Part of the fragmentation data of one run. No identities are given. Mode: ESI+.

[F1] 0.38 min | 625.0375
ProductMz & relative abundance [%] \\
622.0287 & 100 \\
623.0320 & 18 \\
540.0063 & 12 \\
477.9899 & 5 \\
558.0177 & 4 \\
393.9717 & 3 \\
475.9933 & 3 \\
455.9871 & 2 \\
413.9778 & 2 \\
415.9729 & 2 \\
541.0104 & 2 \\
331.9537 & 1 \\
351.9612 & 1 \\

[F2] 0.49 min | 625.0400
ProductMz & relative abundance [%] \\
622.0289 & 100 \\
623.0322 & 18 \\
540.0056 & 12 \\
477.9896 & 5 \\
558.0174 & 4 \\
475.9947 & 3 \\
393.9706 & 3 \\
455.9874 & 2 \\
413.9776 & 2 \\
415.9726 & 2 \\
541.0092 & 2 \\
331.9543 & 1 \\

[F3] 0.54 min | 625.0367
ProductMz & relative abundance [%] \\
622.0277 & 100 \\
623.0309 & 19 \\
540.0051 & 12 \\
477.9886 & 5 \\
558.0161 & 4 \\
393.9706 & 3 \\
475.9932 & 3 \\
455.9868 & 2 \\
413.9763 & 2 \\
415.9725 & 2 \\
541.0093 & 2 \\
331.9530 & 2 \\
351.9598 & 1 \\

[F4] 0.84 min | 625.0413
ProductMz & relative abundance [%] \\
622.0290 & 100 \\
623.0323 & 18 \\
540.0064 & 12 \\
477.9898 & 5 \\
558.0173 & 4 \\
455.9888 & 3 \\
475.9948 & 3 \\
393.9707 & 2 \\
413.9774 & 2 \\
415.9738 & 2 \\
541.0107 & 2 \\
331.9530 & 1 \\
351.9585 & 1 \\

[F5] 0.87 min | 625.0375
ProductMz & relative abundance [%] \\
622.0284 & 100 \\
623.0315 & 18 \\
540.0054 & 12 \\
477.9892 & 5 \\
558.0152 & 4 \\
393.9701 & 3 \\
475.9939 & 3 \\
455.9888 & 2 \\
413.9773 & 2 \\
541.0077 & 2 \\
415.9717 & 1 \\
331.9545 & 1 \\
351.9593 & 1 \\

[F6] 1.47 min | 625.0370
ProductMz & relative abundance [%] \\
622.0289 & 100 \\
623.0323 & 19 \\
540.0059 & 13 \\
477.9891 & 5 \\
558.0167 & 3 \\
393.9715 & 3 \\
475.9943 & 3 \\
455.9890 & 2 \\
331.9536 & 2 \\
413.9779 & 2 \\
415.9729 & 2 \\
541.0088 & 1 \\
289.9425 & 1 \\
351.9600 & 1 \\

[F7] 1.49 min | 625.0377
ProductMz & relative abundance [%] \\
622.0290 & 100 \\
623.0321 & 18 \\
540.0066 & 11 \\
477.9894 & 4 \\
558.0170 & 4 \\
475.9944 & 3 \\
393.9714 & 2 \\
455.9875 & 2 \\
415.9742 & 2 \\
413.9795 & 2 \\
541.0090 & 2 \\
331.9543 & 1 \\
351.9601 & 1 \\
289.9433 & 1 \\

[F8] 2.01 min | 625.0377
ProductMz & relative abundance [%] \\
622.0289 & 100 \\
623.0319 & 19 \\
540.0063 & 12 \\
477.9891 & 4 \\
558.0178 & 4 \\
393.9704 & 3 \\
475.9944 & 3 \\
455.9885 & 2 \\
413.9765 & 2 \\
415.9742 & 2 \\
541.0071 & 2 \\
331.9533 & 1 \\
351.9611 & 1 \\

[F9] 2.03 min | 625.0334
ProductMz & relative abundance [%] \\
622.0289 & 100 \\
623.0317 & 18 \\
540.0065 & 11 \\
477.9892 & 4 \\
558.0161 & 4 \\
475.9946 & 3 \\
393.9710 & 3 \\
455.9891 & 2 \\
413.9770 & 2 \\
331.9565 & 2 \\
541.0095 & 2 \\
415.9719 & 2 \\
351.9591 & 1 \\

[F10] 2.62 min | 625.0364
ProductMz & relative abundance [%] \\
622.0283 & 100 \\
623.0317 & 18 \\
540.0058 & 12 \\
477.9893 & 4 \\
558.0172 & 4 \\
393.9703 & 3 \\
455.9879 & 2 \\
475.9941 & 2 \\
415.9711 & 2 \\
541.0085 & 2 \\
413.9771 & 2 \\
331.9548 & 1 \\

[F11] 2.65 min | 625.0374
ProductMz & relative abundance [%] \\
622.0288 & 100 \\
623.0319 & 19 \\
540.0061 & 12 \\
477.9894 & 5 \\
558.0171 & 4 \\
393.9702 & 3 \\
475.9948 & 3 \\
455.9893 & 2 \\
415.9738 & 2 \\
541.0099 & 2 \\
413.9746 & 2 \\
331.9543 & 2 \\
351.9614 & 1 \\

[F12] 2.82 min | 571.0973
ProductMz & relative abundance [%] \\
301.0733 & 100 \\
293.0122 & 16 \\
302.0755 & 14 \\
303.0756 & 6 \\
156.0139 & 5 \\
291.1223 & 4 \\
207.0935 & 4 \\
371.0704 & 3 \\

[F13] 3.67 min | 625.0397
ProductMz & relative abundance [%] \\
622.0289 & 100 \\
623.0317 & 18 \\
540.0053 & 12 \\
477.9899 & 5 \\
558.0170 & 3 \\
475.9929 & 2 \\
393.9706 & 2 \\
455.9881 & 2 \\
541.0089 & 2 \\
415.9726 & 2 \\
413.9775 & 2 \\
331.9546 & 1 \\

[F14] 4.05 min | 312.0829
ProductMz & relative abundance [%] \\
156.0769 & 100 \\
156.0111 & 32 \\
108.0445 & 31 \\
92.0512 & 14 \\
245.1014 & 13 \\
154.0627 & 11 \\
155.0675 & 7 \\
141.0540 & 7 \\
173.0604 & 7 \\
157.0790 & 6 \\
157.0136 & 6 \\
230.0791 & 6 \\
110.0614 & 5 \\
84.9604 & 4 \\
218.0226 & 4 \\
109.0488 & 4 \\
140.0472 & 3 \\
149.0573 & 3 \\

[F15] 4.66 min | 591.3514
ProductMz & relative abundance [%] \\
278.1911 & 100 \\
279.1944 & 22 \\
233.1337 & 19 \\
234.1338 & 3 \\
117.0711 & 2 \\
280.1997 & 2 \\
191.0879 & 2 \\

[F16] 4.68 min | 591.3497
ProductMz & relative abundance [%] \\
278.1908 & 100 \\
233.1326 & 28 \\
279.1917 & 21 \\
280.1956 & 6 \\
191.0854 & 5 \\
131.0694 & 5 \\

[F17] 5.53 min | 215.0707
ProductMz & relative abundance [%] \\
184.1121 & 100 \\
212.1080 & 68 \\
213.1113 & 17 \\
185.1139 & 10 \\
103.0075 & 7 \\
97.9927 & 6 \\
156.0812 & 6 \\
84.9968 & 6 \\
71.9527 & 5 \\
128.0615 & 4 \\
157.0215 & 3 \\
149.9405 & 3 \\

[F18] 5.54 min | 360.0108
ProductMz & relative abundance [%] \\
268.0965 & 100 \\
328.0985 & 21 \\
314.0856 & 20 \\
334.0968 & 17 \\
298.0761 & 17 \\
269.0984 & 15 \\
342.1188 & 15 \\
316.0841 & 14 \\
294.1047 & 13 \\
319.0969 & 10 \\
305.0805 & 8 \\
286.1096 & 7 \\
258.0755 & 6 \\
329.1029 & 6 \\
335.0917 & 4 \\
270.0948 & 4 \\
184.1109 & 4 \\
333.1099 & 3 \\
280.0648 & 3 \\

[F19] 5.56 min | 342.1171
ProductMz & relative abundance [%] \\
268.0969 & 100 \\
328.1001 & 25 \\
269.0984 & 23 \\
314.0830 & 15 \\
334.0963 & 14 \\
316.0856 & 13 \\
294.1002 & 13 \\
212.1060 & 12 \\
276.0926 & 11 \\
286.1047 & 10 \\
342.1201 & 9 \\
280.0623 & 9 \\
298.0721 & 7 \\
240.0724 & 6 \\
317.0902 & 6 \\
258.0808 & 5 \\
340.1258 & 5 \\
184.1113 & 4 \\
335.1031 & 4 \\
333.1090 & 3 \\
319.0941 & 3 \\
323.2414 & 3 \\

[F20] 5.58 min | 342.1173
ProductMz & relative abundance [%] \\
268.0970 & 100 \\
316.0869 & 20 \\
334.0951 & 17 \\
328.1025 & 13 \\
269.0996 & 12 \\
212.1056 & 11 \\
258.0758 & 11 \\
314.0862 & 11 \\
280.0630 & 9 \\
213.1226 & 9 \\
184.1091 & 8 \\
298.0808 & 7 \\
286.1011 & 6 \\
276.0883 & 6 \\
294.1008 & 6 \\
342.1166 & 5 \\
292.0995 & 5 \\
77.0081 & 4 \\
181.0857 & 4 \\

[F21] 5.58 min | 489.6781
ProductMz & relative abundance [%] \\
342.1171 & 100 \\
328.1019 & 57 \\
268.0969 & 42 \\
333.1122 & 32 \\
314.0870 & 30 \\
319.0974 & 15 \\
343.1186 & 12 \\
388.1075 & 12 \\
269.1022 & 9 \\
305.0827 & 6 \\
334.1000 & 6 \\
316.0865 & 5 \\
329.1039 & 5 \\
378.0854 & 4 \\
489.6764 & 4 \\
276.0926 & 4 \\
370.0963 & 3 \\
294.1006 & 3 \\
335.1023 & 3 \\
342.0654 & 3 \\
286.1070 & 3 \\
298.0754 & 3 \\

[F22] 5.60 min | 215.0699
ProductMz & relative abundance [%] \\
184.1109 & 100 \\
212.1068 & 87 \\
103.0079 & 19 \\
84.9962 & 10 \\
185.1146 & 9 \\
213.1091 & 9 \\
156.0813 & 5 \\
97.9906 & 4 \\
128.0656 & 4 \\
182.0970 & 4 \\

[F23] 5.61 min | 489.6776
ProductMz & relative abundance [%] \\
342.1166 & 100 \\
328.1014 & 63 \\
314.0867 & 37 \\
268.0967 & 34 \\
333.1107 & 24 \\
319.0972 & 16 \\
388.1077 & 14 \\
329.1049 & 9 \\
343.1276 & 7 \\
269.0977 & 7 \\
280.0584 & 6 \\
334.0980 & 6 \\
305.0854 & 5 \\
240.0698 & 5 \\
336.1166 & 5 \\
298.0738 & 5 \\
294.1052 & 5 \\
319.2997 & 4 \\
258.0800 & 4 \\
301.0894 & 4 \\
391.1064 & 4 \\
276.0844 & 4 \\

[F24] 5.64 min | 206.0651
ProductMz & relative abundance [%] \\
184.1101 & 100 \\

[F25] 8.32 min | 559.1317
ProductMz & relative abundance [%] \\
559.1330 & 100 \\
123.0419 & 14 \\
237.1130 & 8 \\
181.0870 & 7 \\
295.1523 & 6 \\
253.1443 & 6 \\
221.1104 & 5 \\
139.0763 & 5 \\
358.0748 & 5 \\
557.3148 & 4 \\
137.0580 & 4 \\
123.1184 & 4 \\
223.0927 & 4 \\
216.0351 & 4 \\
287.0070 & 4 \\
153.0514 & 4 \\

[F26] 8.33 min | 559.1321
ProductMz & relative abundance [%] \\
559.1302 & 100 \\
137.0539 & 8 \\
237.1116 & 7 \\
251.1236 & 7 \\
123.0426 & 6 \\
311.1420 & 6 \\
179.1049 & 6 \\
557.2905 & 6 \\
124.0441 & 4 \\
209.0754 & 4 \\
293.1365 & 4 \\
369.1851 & 4 \\
225.1456 & 4 \\
183.0634 & 4 \\
223.0916 & 4 \\
253.1382 & 4 \\
301.0496 & 4 \\

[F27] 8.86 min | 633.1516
ProductMz & relative abundance [%] \\
633.1488 & 100 \\
123.0409 & 15 \\
631.5003 & 8 \\
631.4636 & 7 \\
325.1606 & 6 \\
163.0735 & 6 \\
177.0894 & 5 \\
197.0789 & 5 \\
263.0876 & 5 \\
359.0303 & 5 \\
293.1356 & 5 \\
631.4183 & 5 \\
179.0673 & 5 \\
356.0701 & 5 \\
237.1122 & 4 \\
181.0859 & 4 \\

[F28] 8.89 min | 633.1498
ProductMz & relative abundance [%] \\
633.1492 & 100 \\
181.0862 & 6 \\
197.0780 & 5 \\
311.1434 & 4 \\
137.0578 & 3 \\
235.1332 & 3 \\
360.0319 & 2 \\
237.1115 & 2 \\
355.0699 & 2 \\
123.0430 & 2 \\
297.1490 & 2 \\
123.0798 & 2 \\
209.0762 & 2 \\
299.0601 & 2 \\
341.1586 & 2 \\
351.1703 & 2 \\
115.0754 & 2 \\

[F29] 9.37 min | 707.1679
ProductMz & relative abundance [%] \\
707.1705 & 100 \\
355.0737 & 5 \\
357.0695 & 4 \\
356.0771 & 4 \\
237.1054 & 4 \\
358.0639 & 4 \\
123.0429 & 3 \\
361.0310 & 3 \\
311.1462 & 3 \\
359.0256 & 3 \\
223.0625 & 3 \\
184.8895 & 3 \\
373.0959 & 2 \\
360.0303 & 2 \\
703.5471 & 2 \\
705.3519 & 2 \\
385.1814 & 2 \\
269.1341 & 2 \\
137.0547 & 2 \\
309.1631 & 2 \\
239.0878 & 2 \\
399.1983 & 2 \\

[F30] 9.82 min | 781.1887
ProductMz & relative abundance [%] \\
781.1877 & 100 \\
356.0713 & 7 \\
237.1119 & 5 \\
355.0662 & 4 \\
209.0777 & 4 \\
197.0840 & 3 \\
235.1300 & 3 \\
359.0295 & 3 \\
123.0432 & 3 \\
193.0838 & 3 \\
195.1008 & 3 \\
357.0683 & 3 \\
223.0605 & 3 \\
779.4161 & 3 \\
358.0673 & 3 \\
323.1431 & 3 \\
430.0883 & 3 \\
425.2066 & 3 \\
371.0978 & 2 \\
255.1187 & 2 \\
281.1002 & 2 \\
311.1475 & 2 \\

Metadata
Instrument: maXis
Preparation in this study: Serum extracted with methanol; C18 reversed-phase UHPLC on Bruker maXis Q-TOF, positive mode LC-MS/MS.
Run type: standard
Project: SD Zoo - Rhino serum - 2020
Accession: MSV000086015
